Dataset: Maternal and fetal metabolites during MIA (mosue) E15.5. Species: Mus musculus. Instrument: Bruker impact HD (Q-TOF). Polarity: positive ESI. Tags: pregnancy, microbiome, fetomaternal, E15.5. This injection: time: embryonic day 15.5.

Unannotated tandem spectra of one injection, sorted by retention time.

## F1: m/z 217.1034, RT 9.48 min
217.105	999
176.948	118
136.110	104
151.938	104
156.895	99
174.975	99
194.994	99
135.927	94
180.100	86
148.090	83
176.020	67
176.102	67
194.955	62
196.853	46

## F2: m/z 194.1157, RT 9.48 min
194.116	999
135.043	598
170.961	144
124.955	95
154.884	91
191.094	91
109.959	85
151.939	75
153.980	65
123.093	46

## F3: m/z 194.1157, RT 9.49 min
194.116	999
152.069	91
133.003	84
133.976	84
135.045	84
180.996	84
153.024	75
91.959	68
152.959	68
182.904	49
183.159	36

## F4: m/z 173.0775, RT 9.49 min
173.076	999
155.974	160
167.975	122
125.964	87
130.932	76
133.930	76
151.941	73
100.942	70
133.965	65
90.903	62
126.969	62
167.943	62
131.925	57
149.961	43

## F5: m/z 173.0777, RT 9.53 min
173.078	999
111.977	120
149.950	67
133.925	65
84.955	60
103.074	55
132.925	53
131.932	48
100.941	43
142.968	29

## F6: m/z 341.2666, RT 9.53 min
341.264	999
264.269	104
275.905	68
157.142	60
103.087	54
184.888	50
85.064	48
339.139	48
294.991	44
318.948	44
125.001	42
235.812	42
233.896	40
277.815	40

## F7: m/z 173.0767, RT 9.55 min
173.077	999
131.929	322
149.960	153
130.968	134
132.970	134
129.061	130
149.035	122
131.060	94
116.070	87
132.889	83
105.974	79
132.952	75
132.928	59
144.955	43

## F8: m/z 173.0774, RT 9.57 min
173.078	999
130.082	100
130.059	84
154.969	71
155.977	71
150.009	66
131.926	63
148.953	58
155.107	55
87.042	53
149.930	53
149.964	53
131.082	50
116.969	47

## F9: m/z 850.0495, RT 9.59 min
807.999	999
850.049	401
184.072	386
809.009	253
846.538	240
675.974	152
451.954	124
807.903	107
226.104	96
356.022	81
601.541	81
159.098	79
676.016	71
723.346	71

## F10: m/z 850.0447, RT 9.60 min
807.998	999
850.057	351
184.074	275
809.000	239
563.962	89
848.465	83
655.964	68
162.996	60
371.222	60
613.107	59
561.973	56
847.488	56
393.396	54
508.260	54

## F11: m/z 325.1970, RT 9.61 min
325.194	999
261.902	187
233.911	166
123.120	125
89.059	114
241.933	101
153.052	97
300.868	97
304.977	97
285.916	90
249.128	87
83.082	83
95.017	83
280.046	80

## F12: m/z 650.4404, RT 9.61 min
184.073	999
650.440	692
185.076	68
124.999	56
86.093	39
467.373	39
184.039	33
648.417	32
648.383	31
463.328	27
511.395	26
633.630	24
157.095	24
184.942	24

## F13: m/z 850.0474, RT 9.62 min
807.997	999
850.051	491
184.072	453
808.997	199
675.976	142
847.426	87
846.463	68
848.392	68
224.094	58
200.039	52
481.961	52
847.565	52
451.976	51
846.511	51

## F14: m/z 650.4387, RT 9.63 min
184.072	999
650.439	598
124.998	68
185.074	52
86.094	28
422.988	26
544.578	26
166.055	25
183.787	21

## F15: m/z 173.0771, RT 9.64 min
173.076	999
128.987	63
132.102	48
92.952	46
151.938	46

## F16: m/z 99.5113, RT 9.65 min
88.004	999
97.008	775
96.008	380
89.002	225
78.999	201
77.997	186
74.936	139

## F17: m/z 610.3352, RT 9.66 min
425.324	999
610.337	532
467.375	508
608.394	377
184.070	261
426.326	209
427.334	133
85.028	76
282.282	76
590.380	76
341.301	74
467.299	70
267.265	69
298.923	67

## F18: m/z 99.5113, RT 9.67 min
88.003	999
97.008	999
78.999	580
87.001	485
96.012	428
77.998	352
98.007	276
90.947	266
84.946	219

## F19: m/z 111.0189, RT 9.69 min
88.004	999
87.003	774
106.015	724
97.011	639
100.012	531
78.999	450
88.022	446
77.997	351
99.012	297
111.016	274
98.001	239
92.021	171
80.974	153
90.948	135

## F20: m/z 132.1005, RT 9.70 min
86.094	999
132.101	686
112.017	412
111.019	366
104.005	107
120.025	96
113.958	64

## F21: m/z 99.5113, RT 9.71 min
97.011	999
88.022	475
96.010	340
88.105	216
77.996	189
83.997	162
88.002	162
87.002	146
92.946	130
88.955	65

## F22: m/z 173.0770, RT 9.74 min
173.077	999
130.062	126
167.972	115
131.925	88
150.012	80
154.958	77
141.946	73
149.955	73
84.959	61

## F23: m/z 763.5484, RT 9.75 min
184.071	999
591.536	501
760.588	350
761.594	319
592.539	209
185.074	126
623.503	78
627.542	54
353.307	47
313.269	40
239.233	36
186.077	35
761.510	34
593.513	33

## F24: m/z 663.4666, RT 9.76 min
663.465	999
184.070	131
563.489	48
661.521	47
523.472	42
660.511	38
524.489	30
181.050	28
159.089	25
197.976	25
641.111	24
155.009	24
377.154	24
564.494	24

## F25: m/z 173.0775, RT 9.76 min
173.077	999
142.954	161
154.928	88
151.936	80
162.124	78
131.087	73
149.957	57
153.958	57
131.952	49
127.966	47
131.928	31

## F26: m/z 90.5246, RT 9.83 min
88.004	999
87.003	799
88.022	568
78.998	300
89.004	169
82.995	150

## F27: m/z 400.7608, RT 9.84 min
184.072	999
389.258	744
379.245	397
381.246	351
390.256	319
369.744	283
311.294	242
372.245	242
210.961	237
391.246	192
300.156	187
315.138	182
331.217	182
258.107	173

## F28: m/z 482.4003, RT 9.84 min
283.175	999
465.383	139
89.059	129
133.079	104
177.112	82
122.163	73
439.230	73
302.881	71
436.255	69
134.085	64
317.000	62
460.783	60
162.950	58
299.965	58

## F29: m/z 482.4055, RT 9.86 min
283.174	999
482.399	919
89.058	828
480.363	553
133.086	322
465.387	290
284.181	187
474.943	143
217.019	131
480.551	131
243.053	127
421.078	127
436.249	119
389.172	111

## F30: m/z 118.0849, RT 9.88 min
118.085	999
76.934	69
103.953	57
94.948	51
98.011	38

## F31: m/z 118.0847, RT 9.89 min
118.085	999
95.947	38

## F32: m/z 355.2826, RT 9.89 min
355.279	999
230.140	74
184.072	59
353.264	52
313.301	45
197.155	41
224.207	41
194.862	38
230.863	38
264.267	38
75.024	36
170.954	36
336.066	36
186.950	35

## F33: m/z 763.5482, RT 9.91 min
184.073	999
591.532	492
760.588	293
761.587	157
592.543	146
627.532	83
185.077	81
623.514	58
186.077	48
593.540	43
125.001	35
759.563	33
714.126	32
577.505	31

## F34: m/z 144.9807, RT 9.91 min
121.965	999
144.980	561
131.960	457

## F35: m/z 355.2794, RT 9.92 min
355.281	999
265.270	171
303.977	142
331.307	139
332.656	132
99.064	125
339.034	112
95.067	105
264.241	99
113.038	96
265.162	96
202.946	89
216.899	89
353.324	89

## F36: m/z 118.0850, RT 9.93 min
118.085	999
116.019	80

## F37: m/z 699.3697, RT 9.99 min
184.072	999
439.340	120
124.998	46
440.346	29
185.074	27

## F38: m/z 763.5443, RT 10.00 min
184.072	999
591.537	536
760.586	474
761.592	190
592.541	182
185.075	71
623.509	68
625.527	58
593.534	46
239.235	46
353.307	41
577.526	27
759.567	27
624.502	26

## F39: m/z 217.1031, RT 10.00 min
217.104	999
133.931	322
135.923	215
174.956	111
153.938	104
159.002	98
210.979	89
175.080	79
151.937	73
192.988	73
200.084	73
151.917	70
209.000	57
176.949	44

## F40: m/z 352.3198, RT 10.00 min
184.073	999
264.268	699
352.322	288
265.269	265
343.288	197
344.286	162
350.264	154
81.066	146
335.284	134
343.787	134
82.065	130
237.189	130
336.297	130
158.908	126

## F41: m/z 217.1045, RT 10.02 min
217.103	999
151.944	119
148.984	108
159.012	97
185.090	97
194.023	97
172.018	80
133.931	55
194.994	50
174.973	47
134.932	44
151.973	44
161.939	44
170.947	44

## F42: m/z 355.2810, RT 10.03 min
355.281	999
344.291	106
353.340	104
331.300	97
184.070	91
336.296	89
287.940	78
201.033	70
337.296	68
265.267	66
226.928	63
113.959	61
187.151	59
313.288	59

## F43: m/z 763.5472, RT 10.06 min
184.072	999
591.535	452
760.584	316
761.589	173
592.540	141
624.501	52
185.075	46
353.305	45
124.999	44
164.004	40
623.505	35
760.525	35
313.271	33
759.587	32

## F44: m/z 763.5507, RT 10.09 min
184.073	999
591.534	350
760.587	271
592.535	132
761.601	121
623.495	49
185.076	43
625.511	41
124.997	38
313.277	28
603.534	24
353.302	24
593.537	23
759.564	22

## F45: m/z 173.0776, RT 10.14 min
173.076	999
130.064	135
132.003	63
148.972	57
153.955	53
131.067	49
126.969	44
130.959	44
125.963	42
130.937	42
131.001	40
134.067	40
132.950	34
149.959	28

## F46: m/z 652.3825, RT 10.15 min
467.372	999
652.385	654
468.375	472
184.071	270
201.113	157
393.983	137
260.004	127
354.298	123
353.004	120
450.042	120
414.026	116
411.021	113
81.067	103
371.763	103

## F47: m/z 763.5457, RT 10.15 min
184.072	999
591.539	539
760.580	333
761.584	159
185.075	146
592.544	73
164.007	59
625.512	48
623.507	36
759.561	36
133.086	35
124.996	30
166.061	27
279.264	27

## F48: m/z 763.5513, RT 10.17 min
184.072	999
591.535	389
760.589	311
761.584	245
592.543	162
185.075	81
313.271	52
593.537	49
625.513	44
124.997	42
623.501	38
577.520	35
186.078	34
341.296	28

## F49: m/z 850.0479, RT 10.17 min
808.010	999
184.072	979
850.051	239
846.515	181
846.415	143
808.996	141
847.520	133
675.978	126
846.566	123
265.991	121
538.763	108
606.270	106
811.492	106
830.440	106

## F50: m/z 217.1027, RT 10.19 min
217.105	999
176.949	198
135.927	102
133.934	91
172.110	84
198.111	80
130.921	77
153.928	77
177.004	77
134.960	70
171.984	66
146.953	59
188.063	59

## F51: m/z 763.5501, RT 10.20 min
184.072	999
760.582	424
591.535	377
592.536	254
761.589	155
185.080	58
124.995	45
313.269	42
623.506	37
575.507	35
625.515	34
761.504	30
166.067	27
627.540	27

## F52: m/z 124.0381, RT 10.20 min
124.039	999
78.031	67
108.960	51
79.054	40
116.974	39

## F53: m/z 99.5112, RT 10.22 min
88.003	999
97.010	592
78.997	140
88.999	140
96.009	140
83.998	131
84.042	88
84.090	88
84.109	70

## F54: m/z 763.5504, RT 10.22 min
184.072	999
760.584	448
591.535	428
592.541	253
761.587	176
625.521	50
593.543	49
627.525	44
575.509	41
124.999	38
719.464	36
185.073	36
623.506	35
164.007	35

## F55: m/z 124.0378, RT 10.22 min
124.037	999
83.058	41
78.033	29
102.126	17

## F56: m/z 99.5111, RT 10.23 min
97.010	999
88.004	714
98.007	285
89.978	271
79.004	250
89.000	143
89.929	100

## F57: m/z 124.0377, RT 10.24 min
124.038	999
116.968	60
79.012	41
115.961	27

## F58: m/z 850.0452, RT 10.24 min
184.072	999
808.007	810
675.978	196
808.999	178
846.557	162
283.986	154
319.929	142
676.990	116
503.698	107
635.968	107
786.607	102
451.956	98
185.077	96
661.755	96

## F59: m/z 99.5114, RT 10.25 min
78.999	999
88.007	967
98.000	619
74.929	254

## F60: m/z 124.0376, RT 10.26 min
124.037	999
99.949	47
116.971	46
113.962	34

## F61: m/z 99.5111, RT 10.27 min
88.002	999
89.013	258
98.006	251
90.007	180
91.006	174

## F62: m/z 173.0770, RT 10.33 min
173.077	999
149.940	136
130.060	98
149.956	98
148.970	80
153.956	80
108.961	66
113.943	63
131.926	63
155.970	59
171.062	49
149.984	42

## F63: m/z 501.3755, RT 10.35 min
501.374	999
136.062	108
433.204	100
148.007	71
372.041	67
385.282	63
271.968	61
454.077	59
499.774	59
96.085	55
361.282	55
457.725	55
490.718	55
345.232	53

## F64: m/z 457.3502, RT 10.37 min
457.348	999
85.024	154
355.660	94
359.032	85
293.862	80
408.690	69
159.009	67
366.824	67
183.033	65
277.239	65
411.183	65
190.873	62
437.665	62
441.819	62

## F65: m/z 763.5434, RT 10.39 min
184.073	999
591.535	384
760.585	243
761.591	200
592.537	160
185.074	72
125.000	70
164.005	35
625.512	35
623.500	32
627.530	26
186.080	26
353.299	26
576.508	25

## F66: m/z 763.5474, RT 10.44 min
184.072	999
591.536	362
760.581	293
761.591	134
592.537	113
719.462	56
164.007	54
185.077	52
575.500	49
621.480	49
120.964	43
623.500	42
353.306	41
593.552	40

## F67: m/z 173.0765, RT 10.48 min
173.076	999
167.973	89
87.041	80
114.063	80
132.890	70
137.964	70
153.960	67
155.971	54
134.967	38

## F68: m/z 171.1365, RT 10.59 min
171.137	999
147.988	62
111.078	55
90.901	51
130.934	38

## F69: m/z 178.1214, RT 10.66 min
178.119	999
119.048	257
135.923	134
139.118	76
168.927	58
134.066	56

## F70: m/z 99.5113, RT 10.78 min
97.010	999
88.004	864
96.980	234
93.000	207
78.997	189

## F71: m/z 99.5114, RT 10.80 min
88.003	999
97.008	963
88.021	330
98.006	268

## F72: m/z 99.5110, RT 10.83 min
97.009	999
88.003	805
78.997	540
87.920	459
98.003	347

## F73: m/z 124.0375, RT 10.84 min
124.038	999
113.916	25
113.963	25
97.072	24
96.042	18

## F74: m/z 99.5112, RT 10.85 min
88.004	999
97.009	531
78.996	179
92.948	98

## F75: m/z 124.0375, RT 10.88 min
124.038	999
82.050	46
100.034	37
79.037	36
80.050	28
115.962	28

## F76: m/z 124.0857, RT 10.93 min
124.084	999
97.954	64
115.962	64

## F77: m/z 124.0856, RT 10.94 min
124.085	999
100.031	44
115.963	38
80.049	35
92.947	22

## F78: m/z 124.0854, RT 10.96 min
124.084	999
115.968	64
113.958	38
92.945	33

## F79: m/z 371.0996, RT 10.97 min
355.071	999
285.013	390
356.069	352
268.975	150
371.102	128
149.044	114
299.057	100
369.297	97
369.194	93
369.139	83
351.266	81
137.058	78
214.942	76
286.004	76

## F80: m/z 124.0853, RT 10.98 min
124.085	999
101.946	72
80.047	42
102.955	39

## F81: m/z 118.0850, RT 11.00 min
118.085	999
94.943	80
112.947	45
97.939	37

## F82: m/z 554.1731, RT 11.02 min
223.063	999
355.068	671
371.096	643
551.630	516
299.058	397
372.104	392
266.998	315
297.078	274
207.028	269
224.071	246
373.077	214
281.051	205
227.048	196
371.059	196

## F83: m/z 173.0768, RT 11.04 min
173.078	999
130.056	190
158.972	98
145.075	82
154.965	82
142.052	75
133.927	69
169.976	56
144.957	43
129.062	39

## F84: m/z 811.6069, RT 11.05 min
184.072	999
808.575	210
807.574	156
185.075	138
809.577	67
811.608	64
124.999	37
186.078	26
146.980	24

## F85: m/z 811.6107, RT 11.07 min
184.072	999
808.578	125
807.576	122
185.074	110
809.584	47
811.601	43
124.998	37
186.078	21

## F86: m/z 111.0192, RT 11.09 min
97.008	999
88.003	963
78.998	264
91.005	250
98.006	242
100.009	217
109.018	173
107.018	106
96.913	92
79.994	86
93.001	86

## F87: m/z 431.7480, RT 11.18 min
184.073	999
385.167	700
198.997	663
211.021	616
200.993	579
164.988	486
185.043	430
237.040	373
231.033	327
279.008	327
296.130	318
86.098	299
239.036	290
376.686	290

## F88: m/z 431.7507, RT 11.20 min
209.010	999
431.746	645
140.980	531
223.017	510
382.163	460
201.008	418
166.990	376
221.025	361
124.999	354
198.998	354
398.758	340
251.049	319
411.742	319
193.006	312

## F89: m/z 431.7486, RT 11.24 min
184.070	999
86.095	517
367.195	474
125.000	347
143.083	339
203.014	339
163.016	322
419.252	322
388.713	313
267.068	305
217.015	296
142.978	288
431.748	288
248.950	271

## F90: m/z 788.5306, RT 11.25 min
184.072	999
786.602	240
788.534	156
185.076	64
784.576	52
785.589	47
786.530	44
647.500	38
195.002	36
785.523	33
617.557	23
651.536	21
120.967	21

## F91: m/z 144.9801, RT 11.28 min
121.965	999
131.961	263
144.979	247
129.969	72
85.038	57
114.955	46
85.062	31
